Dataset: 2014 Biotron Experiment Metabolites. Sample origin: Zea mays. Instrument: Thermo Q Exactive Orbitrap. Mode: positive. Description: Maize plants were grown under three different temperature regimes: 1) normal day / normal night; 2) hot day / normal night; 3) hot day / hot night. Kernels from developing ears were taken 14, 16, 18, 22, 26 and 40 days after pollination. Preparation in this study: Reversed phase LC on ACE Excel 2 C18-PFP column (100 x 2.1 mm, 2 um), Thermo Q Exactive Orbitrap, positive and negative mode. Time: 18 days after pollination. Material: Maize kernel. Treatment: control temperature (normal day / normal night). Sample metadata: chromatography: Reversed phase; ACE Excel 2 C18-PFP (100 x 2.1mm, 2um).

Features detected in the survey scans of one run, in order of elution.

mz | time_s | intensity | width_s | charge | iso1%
90.0090 | 505 | 8.5e4 | 4 | - | -
73.5325 | 505 | 1.5e5 | 48 | - | -
89.5073 | 505 | 1.4e6 | 4 | - | -
139.0182 | 506 | 1.0e6 | 283 | - | -
111.5373 | 506 | 4.3e5 | 215 | - | -
102.0565 | 506 | 1.1e5 | 6 | - | -
88.5097 | 506 | 1.1e5 | 38 | - | -
81.5185 | 506 | 5.2e5 | 5 | - | -
276.9890 | 506 | 1.0e5 | 130 | - | -
130.5093 | 507 | 6.1e5 | 253 | - | -
70.0132 | 507 | 4.2e5 | 2 | - | -
102.0549 | 507 | 1.1e5 | 2 | - | -
259.0505 | 507 | 8.9e4 | 17 | - | -
113.0363 | 508 | 1.9e5 | 60 | - | -
70.0132 | 508 | 4.5e5 | 3 | - | -
102.0620 | 508 | 2.9e5 | 2 | - | -
137.1328 | 508 | 1.1e5 | 5 | - | -
125.0964 | 508 | 8.2e4 | 24 | - | -
102.0120 | 508 | 1.1e5 | 5 | - | -
82.0199 | 508 | 9.1e4 | 2 | - | -
102.0605 | 509 | 2.0e5 | 1 | - | -
99.0560 | 509 | 6.7e5 | 21 | - | -
89.5073 | 509 | 1.4e6 | 2 | - | -
102.0457 | 510 | 3.1e5 | 5 | - | -
112.5202 | 510 | 1.2e5 | 7 | - | -
210.0893 | 510 | 1.0e5 | 15 | - | -
103.0375 | 510 | 2.4e5 | 251 | - | -
89.5072 | 511 | 1.4e6 | 3 | - | -
112.0184 | 511 | 1.2e6 | 359 | - | -
91.0253 | 511 | 1.2e5 | 7 | - | -
235.0941 | 511 | 1.0e5 | 8 | - | -
195.1185 | 512 | 1.7e5 | 12 | - | -
273.1673 | 512 | 1.4e5 | 7 | - | -
157.0379 | 512 | 1.2e5 | 2 | - | -
91.0252 | 512 | 1.3e5 | 4 | - | -
304.1294 | 512 | 1.3e5 | 4 | - | -
252.1569 | 512 | 9.3e4 | 4 | - | -
88.0765 | 513 | 1.0e6 | 393 | - | -
172.1334 | 513 | 9.6e5 | 13 | 1 | 9
164.5227 | 513 | 3.7e5 | 4 | 2 | 19
165.5420 | 513 | 1.4e5 | 4 | - | -
102.0562 | 513 | 1.2e5 | 9 | - | -
177.0497 | 513 | 1.4e6 | 4 | 2 | 17
146.0602 | 513 | 4.6e5 | 4 | 1 | 8
174.0553 | 513 | 4.1e5 | 4 | 1 | 10
214.0475 | 513 | 1.7e5 | 4 | - | -
271.0389 | 513 | 1.1e5 | 4 | - | -
212.1257 | 513 | 1.1e5 | 15 | - | -
236.0293 | 513 | 9.6e4 | 4 | - | -
136.0229 | 513 | 9.3e4 | 3 | - | -
148.5477 | 513 | 1.4e5 | 4 | - | -
102.0067 | 514 | 2.9e5 | 4 | - | -
83.5176 | 514 | 1.7e5 | 12 | - | -
89.5072 | 514 | 1.2e6 | 3 | - | -
217.1915 | 515 | 2.3e5 | 14 | 1 | 15
146.5705 | 515 | 1.2e5 | 13 | - | -
81.5183 | 515 | 5.1e5 | 7 | - | -
123.0553 | 515 | 8.4e4 | 11 | - | -
91.0282 | 515 | 7.1e5 | 6 | - | -
209.0522 | 515 | 1.4e5 | 5 | - | -
155.1069 | 515 | 1.3e5 | 15 | - | -
102.0620 | 516 | 3.1e5 | 6 | - | -
621.1087 | 516 | 1.9e5 | 7 | 1 | 32
320.1131 | 516 | 3.4e5 | 4 | 1 | 19
269.5653 | 516 | 2.0e5 | 4 | 2 | 24
82.0198 | 516 | 1.0e5 | 6 | - | -
199.0600 | 516 | 1.0e5 | 5 | - | -
89.5072 | 517 | 1.4e6 | 3 | - | -
522.1583 | 517 | 9.1e4 | 4 | 1 | 34
229.1411 | 517 | 2.1e5 | 9 | - | -
206.0815 | 517 | 9.2e4 | 4 | - | -
82.0229 | 518 | 5.0e5 | 13 | - | -
95.0446 | 518 | 3.6e5 | 101 | - | -
102.0115 | 518 | 9.3e4 | 5 | - | -
73.5324 | 518 | 1.3e5 | 6 | - | -
128.1074 | 518 | 1.0e5 | 23 | - | -
112.5201 | 519 | 9.2e4 | 6 | - | -
82.0229 | 519 | 4.8e5 | 5 | - | -
89.5072 | 520 | 1.3e6 | 2 | - | -
109.0230 | 520 | 9.5e5 | 299 | - | -
83.5176 | 520 | 1.7e5 | 4 | - | -
168.5654 | 520 | 1.2e5 | 6 | - | -
148.0520 | 520 | 2.6e5 | 5 | - | -
90.0090 | 520 | 8.0e4 | 3 | - | -
103.0343 | 521 | 9.0e4 | 40 | - | -
219.1129 | 521 | 9.7e4 | 3 | - | -
360.1056 | 521 | 8.3e4 | 9 | - | -
176.0707 | 521 | 8.3e4 | 15 | - | -
83.5175 | 521 | 1.5e5 | 2 | - | -
229.5656 | 522 | 1.4e5 | 5 | 2 | 24
102.0128 | 523 | 1.4e5 | 8 | - | -
89.5072 | 523 | 1.3e6 | 3 | - | -
70.0132 | 523 | 4.4e5 | 3 | - | -
103.5323 | 523 | 1.1e5 | 4 | - | -
112.5201 | 523 | 9.3e4 | 3 | - | -
102.0623 | 523 | 2.9e5 | 2 | - | -
233.5546 | 523 | 1.4e5 | 4 | 2 | 24
83.5176 | 524 | 1.7e5 | 4 | - | -
82.0228 | 524 | 4.0e5 | 2 | - | -
102.0452 | 524 | 3.2e5 | 2 | - | -
